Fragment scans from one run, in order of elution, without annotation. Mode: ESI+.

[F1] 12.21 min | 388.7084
133.1446	20
145.1653	11
147.1559	12
159.1212	9
175.1866	17
177.1983	9
187.1874	13
189.1482	11
198.9990	100
201.0174	38
213.0078	33
227.0493	12
237.0275	46
238.9894	23
265.0143	19
279.0577	26
281.0414	10
291.0411	10
293.0349	37
303.0221	23
305.0248	9
317.0839	29
319.0300	9
331.0630	24
333.0761	10
345.0820	26
355.1603	22
359.0408	17

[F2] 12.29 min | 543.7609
427.1488	100
428.1283	28
429.1179	27

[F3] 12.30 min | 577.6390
322.9414	20
323.9399	5
324.9725	8
326.1400	3
340.9015	4
349.0474	4
351.9261	3
367.1903	4
427.1001	5
460.0844	4
461.0395	100
462.0402	28
463.0242	55
478.9901	5
479.9395	3
480.2544	3
480.7026	4
481.7323	3
483.4841	7
484.0263	5
484.5725	6
485.4513	7
486.7386	5
531.1859	12
532.1898	8
532.7861	5
533.5610	3
534.3138	4

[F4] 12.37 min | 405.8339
139.1809	5
170.9979	4
175.2003	4
177.1638	8
198.9859	37
199.9814	4
201.0102	11
211.0368	5
213.0159	12
219.1529	4
227.0214	9
237.0068	4
239.0298	5
265.0271	4
267.0562	10
281.0354	9
293.0357	6
321.0701	5
359.1528	4
361.1305	10
363.1338	4
377.1642	7
379.1353	6
387.1516	100
388.1435	22
389.1238	62

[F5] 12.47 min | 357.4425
162.9962	7
165.0322	100
166.0438	7
179.0563	13
191.0741	4
247.0640	5
261.1352	3
275.0945	4
339.1859	11

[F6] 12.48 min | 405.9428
139.1475	6
171.0778	5
175.1654	3
177.1544	9
198.9962	36
201.0496	17
211.0216	6
212.9678	11
226.9549	8
236.9914	4
239.0023	5
267.0244	9
281.0710	9
293.0982	6
321.0861	5
359.1871	4
361.1600	10
377.2578	4
379.1388	7
387.1278	100
388.1504	22
389.0923	60

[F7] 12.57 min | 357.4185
163.0324	8
165.0582	100
166.0242	3
179.0876	12
193.1090	3
207.1105	4
247.0810	5
261.0974	7
275.1211	4
301.1906	5
339.1452	11

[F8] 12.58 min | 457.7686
177.1405	12
199.0160	100
200.9929	39
203.1522	15
212.9537	12
257.2078	24
267.0451	14
278.9922	17
292.8847	18
315.1464	40
359.1015	13
361.1525	17
375.2535	30
376.1529	73
377.1020	23
387.1331	15
389.1601	13
401.1504	74
402.1400	24
403.2721	14
410.1084	25
413.2644	21
417.1027	13
421.3314	17
425.1010	11
439.2217	76
440.1695	23
442.0466	34

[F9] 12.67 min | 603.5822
295.0146	5
306.9050	5
322.9276	20
324.9293	12
342.9714	7
344.7328	3
445.0714	9
460.0803	6
461.0649	100
462.0585	26
463.0181	57
479.7690	5
480.2980	4
480.8281	7
481.3293	8
481.9101	5
482.3031	4
482.5872	6
483.4725	4
486.3388	5
532.2166	7

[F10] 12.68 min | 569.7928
427.1111	100
428.1429	20
429.1321	34

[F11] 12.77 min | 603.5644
322.9679	21
324.9266	13
334.1926	5
340.9258	6
342.8750	5
393.1154	5
411.4261	6
427.1629	18
429.1340	9
445.1812	7
453.2014	6
459.5158	4
461.0762	100
462.0363	18
463.0234	62
475.0530	4
480.8712	7
481.4507	4
481.9383	6
483.2025	4
485.3964	6
487.2555	5
557.0771	9
562.5114	5
573.3759	6
577.2928	7
585.0416	8
586.4574	5

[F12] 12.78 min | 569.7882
290.2643	5
371.1948	3
407.0978	3
411.1957	4
425.1384	4
427.1312	100
428.1457	21
429.1424	32
508.1711	4
527.2697	4
550.1489	8
551.2386	7
552.4913	10
553.4855	3

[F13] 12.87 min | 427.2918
160.0994	5
178.1068	3
220.9652	4
239.1711	4
243.0546	3
249.1850	4
267.1177	10
268.1702	4
283.0796	5
285.1378	37
286.2088	5
303.1299	5
321.1755	6
325.2598	4
379.2556	4
381.3883	10
382.3251	3
391.2718	22
392.3070	6
393.2925	7
407.1585	21
408.2669	16
409.2883	100
410.3178	22

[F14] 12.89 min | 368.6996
163.0020	53
180.8968	40
202.0218	29
213.1628	57
256.9803	29
269.1469	25
270.0844	24
283.2103	29
284.0848	24
285.1473	45
287.2089	36
296.9912	51
298.9283	25
313.3031	42
324.2919	18
326.1246	26
331.2728	25
341.3784	23
345.0239	25
347.0236	28
348.1467	21
349.1982	59
351.1974	78
355.0673	100

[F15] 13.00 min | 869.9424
383.1613	6
409.1410	3
427.1260	47
428.1408	13
429.0960	6
445.1163	100
446.0981	16
447.1311	16
463.1069	10

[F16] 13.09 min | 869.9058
427.1527	32
428.1675	8
429.1819	14
430.1644	4
431.1525	3
443.1504	100
444.1539	25
445.1420	84
446.1243	14
447.1494	21
448.2167	3
461.1264	6
463.1627	21
464.2263	6
465.1245	6
473.2984	8
669.2211	5
670.2757	5
671.3014	17
672.2623	5
673.2905	5
841.2957	5
849.2533	10
850.2741	6
851.3304	7

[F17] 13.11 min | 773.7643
323.1575	4
351.1308	6
367.1503	100
368.1388	19
396.2000	4
397.2418	4
429.1223	11
489.2937	4
515.3161	4
566.1656	5
575.2969	3
655.3837	5
691.3542	5
730.3603	3
754.4849	3
755.2814	14
756.3857	4

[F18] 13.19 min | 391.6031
191.1809	7
198.9648	100
199.9861	9
200.9939	22
212.9837	17
227.0300	7
241.0026	7
255.0341	3
267.0368	6
281.0912	7
295.0341	8
307.0975	3
309.0364	6
335.0720	7
373.1411	9
374.1187	3

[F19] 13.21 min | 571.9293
427.1396	100
428.1303	27
429.1291	35

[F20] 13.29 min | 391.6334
191.1827	9
198.9619	100
199.9563	9
200.9493	19
212.9596	14
227.0074	9
241.0439	7
255.0507	6
267.0048	8
281.0352	6
295.0144	6
307.0385	3
309.0683	4
321.0859	4
335.1030	7
372.2691	5
373.1529	16

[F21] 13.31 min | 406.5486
171.0075	7
177.1537	12
198.9938	44
200.0355	5
201.0101	9
210.9808	8
213.0219	25
215.0188	5
225.0318	11
227.0242	5
239.0765	7
267.0391	9
279.0206	6
281.0824	9
309.1089	4
321.1026	33
322.1105	4
333.1473	5
359.1511	4
361.1432	10
362.1296	4
373.1898	14
377.1609	5
379.1581	7
387.1197	77
388.1201	18
389.1419	100
390.1266	14

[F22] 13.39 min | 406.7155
171.0048	6
177.1818	9
196.9741	5
198.9885	33
199.9528	4
201.0281	12
211.0372	6
212.9874	15
214.9960	5
225.0608	4
227.0511	6
253.0645	6
265.0728	9
267.0352	9
269.0530	4
281.0694	8
283.0380	6
293.0977	4
319.0943	5
321.0999	10
361.1569	16
362.1624	5
377.2082	7
379.1249	7
387.1334	83
388.1612	23
389.1622	100
390.1678	22

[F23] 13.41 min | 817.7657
393.2053	6
395.1807	25
396.1229	3
411.1620	10
412.1485	5
413.2190	73
414.2057	5
427.1312	17
429.1383	8
445.0677	14
447.1571	6
455.3174	30
457.4442	4
619.3502	100
620.3471	35
621.3141	42
625.2712	4
631.3579	13
633.3385	4
653.2887	37
654.3136	7
655.3338	21
665.2941	4
789.3307	40
790.3796	18
791.3431	28
797.2206	4
799.3477	10

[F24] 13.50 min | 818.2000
393.2315	4
395.2491	16
411.2258	5
413.2287	61
427.1731	60
428.1314	12
429.2003	23
445.1463	9
447.1562	16
455.3367	12
456.2980	4
457.3381	8
469.1960	4
591.3817	4
619.3733	100
620.3514	36
621.3526	95
622.3434	5
631.2944	13
633.3765	11
653.2986	29
654.3004	12
655.2975	46
734.3655	8
789.3791	35
790.4020	17
791.3338	66
792.2506	5

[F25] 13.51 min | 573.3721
294.9007	31
353.1107	20
367.2205	16
377.2358	24
383.1940	14
395.1864	25
405.1926	25
407.2496	23
411.1804	47
412.1994	20
423.2186	39
424.3037	18
429.1422	25
453.3318	18
473.2634	14
491.2609	40
492.2218	17
493.2634	51
494.1776	21
526.2975	20
535.2119	34
537.3180	28
538.2733	19
553.2379	100
554.2883	86
555.0984	14
555.3252	21
556.4180	23

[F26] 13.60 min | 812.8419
237.1396	4
343.2228	5
361.2730	20
362.2853	6
372.1066	16
423.2468	11
732.3803	100
733.3365	46
750.4046	7
751.4233	4

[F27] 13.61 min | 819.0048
395.1924	6
413.1842	20
427.1541	100
428.1442	27
429.1271	32
430.1332	4
445.1116	5
447.1318	3
619.3223	12
621.4232	8
655.3239	5
791.3433	5
792.3383	5

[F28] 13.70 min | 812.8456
237.1134	7
361.2698	25
362.2894	7
372.1025	14
373.1003	3
423.2558	12
732.3879	100
733.3494	33
750.3845	10

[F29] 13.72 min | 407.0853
177.1657	8
199.0233	27
200.9968	4
212.9970	5
267.0085	4
281.0735	4
293.0371	5
321.0893	32
322.1135	6
361.1522	7
379.1650	5
387.1757	26
388.1483	8
389.1331	100
390.1558	20

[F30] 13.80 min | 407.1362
170.9925	3
177.1293	16
197.0105	4
199.0029	37
199.9937	4
201.0449	9
212.9951	5
226.9965	3
239.0521	4
255.0361	3
267.0372	7
279.0957	5
281.1167	7
321.0879	21
322.1211	3
333.1083	4
359.1357	6
361.1451	13
377.2162	6
379.1805	10
387.1465	54
388.1356	22
389.1431	100
390.1277	19

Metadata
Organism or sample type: Fungi
Acquired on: amaZon X
Preparation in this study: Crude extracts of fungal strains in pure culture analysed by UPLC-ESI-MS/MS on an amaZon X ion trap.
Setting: root endosphere isolate
Material: crude extract of pure fungal culture
Method: UPLC-ESI-MS/MS, amaZon X
Project: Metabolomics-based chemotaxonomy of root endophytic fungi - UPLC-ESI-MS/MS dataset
